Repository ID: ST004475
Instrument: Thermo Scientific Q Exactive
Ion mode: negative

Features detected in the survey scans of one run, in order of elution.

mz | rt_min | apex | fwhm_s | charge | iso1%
191.108 | 12.17 | 1.7e4 | 199 | - | -
250.940 | 12.17 | 1.6e4 | 156 | - | -
289.948 | 12.17 | 1.5e4 | 29 | - | -
148.906 | 12.19 | 4.4e4 | 6 | - | -
121.039 | 12.25 | 3.4e4 | 4 | - | -
154.941 | 12.26 | 1.8e4 | 12 | - | -
156.998 | 12.27 | 6.3e4 | 21 | - | -
182.921 | 12.28 | 1.7e4 | 21 | - | -
157.872 | 12.28 | 1.5e4 | 14 | - | -
105.955 | 12.29 | 3.7e4 | 8 | - | -
121.039 | 12.29 | 3.6e4 | 3 | - | -
430.390 | 12.29 | 2.2e4 | 35 | - | -
156.060 | 12.29 | 1.7e4 | 257 | - | -
184.968 | 12.29 | 1.7e4 | 221 | - | -
119.077 | 12.35 | 5.2e4 | 16 | - | -
83.049 | 12.35 | 4.7e4 | 43 | - | -
105.955 | 12.38 | 4.9e4 | 3 | - | -
202.029 | 12.41 | 1.8e4 | 186 | - | -
83.001 | 12.42 | 4.8e4 | 8 | - | -
134.866 | 12.42 | 4.7e4 | 183 | - | -
112.947 | 12.42 | 1.6e4 | 265 | - | -
134.865 | 12.44 | 6.9e4 | 186 | - | -
268.924 | 12.44 | 1.7e4 | 231 | - | -
169.850 | 12.44 | 1.4e4 | 47 | - | -
132.868 | 12.46 | 1.2e5 | 187 | - | -
217.108 | 12.46 | 3.1e4 | 69 | - | -
136.863 | 12.46 | 3.1e4 | 18 | - | -
157.872 | 12.46 | 1.7e4 | 7 | - | -
118.994 | 12.47 | 5.1e4 | 8 | - | -
179.035 | 12.47 | 1.7e4 | 24 | - | -
226.801 | 12.47 | 1.7e4 | 88 | - | -
235.974 | 12.47 | 1.6e4 | 39 | - | -
180.924 | 12.48 | 5.8e4 | 189 | - | -
156.999 | 12.48 | 5.5e4 | 11 | - | -
121.014 | 12.48 | 1.9e4 | 70 | - | -
105.955 | 12.49 | 5.3e4 | 3 | - | -
83.049 | 12.50 | 4.5e4 | 4 | - | -
286.916 | 12.50 | 1.5e4 | 39 | - | -
148.906 | 12.51 | 5.5e4 | 30 | - | -
121.039 | 12.51 | 4.2e4 | 11 | - | -
182.922 | 12.52 | 2.2e4 | 22 | - | -
141.035 | 12.53 | 1.8e4 | 12 | - | -
140.999 | 12.53 | 1.8e4 | 20 | - | -
107.994 | 12.54 | 1.6e4 | 223 | - | -
123.036 | 12.55 | 2.1e4 | 29 | - | -
361.187 | 12.55 | 1.4e4 | 75 | - | -
136.863 | 12.56 | 2.8e4 | 4 | - | -
215.129 | 12.57 | 1.8e4 | 113 | - | -
83.050 | 12.58 | 2.0e4 | 17 | - | -
232.975 | 12.58 | 1.7e4 | 54 | - | -
144.916 | 12.60 | 2.9e4 | 32 | - | -
161.936 | 12.60 | 1.6e4 | 7 | - | -
335.171 | 12.60 | 1.4e4 | 14 | - | -
121.039 | 12.62 | 5.0e4 | 7 | - | -
187.905 | 12.62 | 3.0e4 | 41 | - | -
105.955 | 12.63 | 5.8e4 | 9 | - | -
136.863 | 12.63 | 2.5e4 | 4 | - | -
219.007 | 12.63 | 2.2e4 | 50 | - | -
155.108 | 12.64 | 1.5e4 | 16 | - | -
222.915 | 12.65 | 1.8e4 | 30 | - | -
156.998 | 12.68 | 5.9e4 | 4 | - | -
123.036 | 12.68 | 3.0e4 | 20 | - | -
182.922 | 12.68 | 1.8e4 | 5 | - | -
91.030 | 12.68 | 1.7e4 | 27 | - | -
137.072 | 12.68 | 1.6e4 | 11 | - | -
140.998 | 12.69 | 2.4e4 | 17 | - | -
153.092 | 12.69 | 1.4e4 | 17 | - | -
216.901 | 12.70 | 1.7e4 | 63 | - | -
175.996 | 12.70 | 1.6e4 | 27 | - | -
381.009 | 12.71 | 1.8e4 | 49 | - | -
119.077 | 12.72 | 5.4e4 | 13 | - | -
338.999 | 12.72 | 1.5e4 | 37 | - | -
90.971 | 12.74 | 4.3e4 | 93 | - | -
136.863 | 12.74 | 2.4e4 | 9 | - | -
118.994 | 12.75 | 6.3e4 | 25 | - | -
163.061 | 12.75 | 2.0e4 | 43 | - | -
105.955 | 12.76 | 6.3e4 | 7 | - | -
322.967 | 12.76 | 1.8e4 | 108 | - | -
182.922 | 12.76 | 1.5e4 | 2 | - | -
224.803 | 12.77 | 3.6e4 | 45 | - | -
83.049 | 12.77 | 3.2e4 | 2 | - | -
124.905 | 12.77 | 1.6e4 | 19 | - | -
244.906 | 12.77 | 1.5e4 | 127 | - | -
218.999 | 12.77 | 1.5e4 | 30 | - | -
157.872 | 12.77 | 1.4e4 | 13 | - | -
145.014 | 12.79 | 1.6e4 | 38 | - | -
148.906 | 12.82 | 5.9e4 | 19 | - | -
141.035 | 12.82 | 1.5e4 | 6 | - | -
191.056 | 12.84 | 5.9e4 | 21 | - | -
149.046 | 12.84 | 1.8e4 | 49 | - | -
118.023 | 12.85 | 1.7e4 | 40 | - | -
105.955 | 12.86 | 4.9e4 | 11 | - | -
189.040 | 12.86 | 2.9e4 | 15 | - | -
115.004 | 12.87 | 1.2e5 | 24 | - | -
159.030 | 12.87 | 1.6e4 | 43 | - | -
96.976 | 12.88 | 8.5e4 | 33 | - | -
177.040 | 12.88 | 4.9e4 | 19 | - | -
140.964 | 12.89 | 1.4e5 | 4 | - | -
98.972 | 12.89 | 7.8e4 | 10 | - | -
120.988 | 12.89 | 4.2e4 | 9 | - | -
